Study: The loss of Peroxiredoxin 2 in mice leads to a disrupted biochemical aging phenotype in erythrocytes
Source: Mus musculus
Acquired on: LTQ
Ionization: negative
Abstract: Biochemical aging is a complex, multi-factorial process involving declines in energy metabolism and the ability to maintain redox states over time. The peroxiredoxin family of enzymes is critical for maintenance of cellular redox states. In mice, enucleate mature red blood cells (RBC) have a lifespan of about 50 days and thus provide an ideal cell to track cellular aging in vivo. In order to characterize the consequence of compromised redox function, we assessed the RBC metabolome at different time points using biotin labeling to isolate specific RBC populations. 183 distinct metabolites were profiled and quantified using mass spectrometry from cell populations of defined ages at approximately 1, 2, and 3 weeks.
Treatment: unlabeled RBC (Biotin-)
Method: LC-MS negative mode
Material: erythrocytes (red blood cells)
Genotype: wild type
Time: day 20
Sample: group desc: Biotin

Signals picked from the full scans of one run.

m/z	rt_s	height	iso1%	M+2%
194.8	84	3.7e4	13	-
179.0	84	1.7e4	20	-
138.1	92	3.9e4	13	-
435.0	108	3.7e4	27	7
172.2	113	5.2e5	10	1
233.8	113	1.8e4	17	5
345.0	113	1.4e4	19	-
171.4	114	4.7e4	-	-
435.0	116	2.0e4	27	11
208.2	129	2.0e6	11	1
417.0	129	2.6e5	29	5
254.0	129	4.4e4	-	-
625.7	129	4.5e4	39	10
416.2	129	4.5e4	-	-
624.8	129	1.4e4	-	-
359.1	134	1.8e4	27	3
123.0	160	1.2e5	-	-
178.1	167	1.3e4	-	-
213.0	173	3.7e4	-	-
274.8	173	2.5e4	8	-
261.7	174	3.4e4	14	-
234.0	174	1.6e4	18	-
198.1	174	2.6e6	10	-
200.1	174	7.7e5	10	1
396.8	174	1.3e5	33	-
259.7	174	1.1e5	24	-
398.8	174	8.3e4	22	20
243.8	174	3.6e4	21	-
258.7	174	1.7e4	-	-
245.8	174	1.4e4	24	-
242.0	188	4.0e5	13	-
244.0	188	3.7e5	10	1
486.7	188	3.2e4	29	-
484.7	188	1.9e4	-	-
488.6	188	1.9e4	21	5
303.6	188	1.8e4	-	-
305.7	188	1.4e4	-	-
106.5	218	2.1e4	-	-
281.2	230	1.5e4	-	-
106.5	230	2.3e4	-	-
